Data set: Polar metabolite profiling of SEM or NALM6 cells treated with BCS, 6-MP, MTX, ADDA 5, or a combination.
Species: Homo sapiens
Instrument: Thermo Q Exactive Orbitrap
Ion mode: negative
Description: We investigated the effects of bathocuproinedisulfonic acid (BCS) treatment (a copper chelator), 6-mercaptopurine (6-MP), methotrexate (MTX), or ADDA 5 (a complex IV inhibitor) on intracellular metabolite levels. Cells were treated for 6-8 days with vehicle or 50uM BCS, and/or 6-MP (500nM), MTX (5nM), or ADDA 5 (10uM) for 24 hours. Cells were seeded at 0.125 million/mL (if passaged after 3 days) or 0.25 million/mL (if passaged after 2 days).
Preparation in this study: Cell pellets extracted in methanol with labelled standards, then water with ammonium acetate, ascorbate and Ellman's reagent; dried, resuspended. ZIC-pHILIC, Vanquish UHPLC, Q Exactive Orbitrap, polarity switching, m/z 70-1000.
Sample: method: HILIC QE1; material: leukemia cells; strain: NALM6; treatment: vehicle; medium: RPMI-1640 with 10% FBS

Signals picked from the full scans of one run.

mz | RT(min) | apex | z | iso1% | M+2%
185.004 | 9.28 | 4.2e5 | - | - | -
113.025 | 9.28 | 4.0e5 | - | - | -
74.025 | 9.28 | 4.0e5 | - | - | -
486.111 | 9.28 | 4.0e5 | - | - | -
135.030 | 9.31 | 5.8e6 | - | - | -
75.009 | 9.31 | 5.3e6 | - | - | -
71.014 | 9.31 | 4.1e6 | - | - | -
130.999 | 9.31 | 2.5e6 | - | - | -
100.041 | 9.31 | 2.2e6 | - | - | -
110.025 | 9.31 | 1.9e6 | - | - | -
88.988 | 9.31 | 1.8e6 | - | - | -
161.009 | 9.31 | 1.3e6 | - | - | -
154.015 | 9.31 | 1.3e6 | - | - | -
72.993 | 9.31 | 5.8e5 | - | - | -
114.020 | 9.31 | 5.5e5 | - | - | -
118.999 | 9.31 | 5.4e5 | - | - | -
294.084 | 9.33 | 1.6e6 | 1 | 8 | -
341.975 | 9.33 | 6.5e5 | - | - | -
368.009 | 9.33 | 2.5e6 | - | - | -
165.040 | 9.44 | 7.3e6 | - | - | -
277.944 | 9.44 | 7.2e6 | - | - | -
425.039 | 9.44 | 5.5e6 | 1 | 13 | -
391.034 | 9.44 | 4.8e6 | - | - | -
135.030 | 9.44 | 4.4e6 | - | - | -
173.009 | 9.44 | 3.9e6 | - | - | -
115.004 | 9.44 | 3.6e6 | - | - | -
368.009 | 9.44 | 3.1e6 | 1 | 14 | 4
146.022 | 9.44 | 2.1e6 | - | - | -
406.032 | 9.44 | 2.1e6 | - | - | -
110.025 | 9.44 | 1.8e6 | - | - | -
138.020 | 9.44 | 1.7e6 | - | - | -
213.982 | 9.44 | 1.6e6 | - | - | -
182.010 | 9.44 | 1.6e6 | - | - | -
306.986 | 9.44 | 1.4e6 | - | - | -
142.999 | 9.44 | 1.3e6 | - | - | -
424.043 | 9.44 | 1.3e6 | - | - | -
154.015 | 9.44 | 1.3e6 | - | - | -
169.992 | 9.44 | 1.1e6 | - | - | -
228.997 | 9.44 | 8.2e5 | - | - | -
123.999 | 9.44 | 8.2e5 | - | - | -
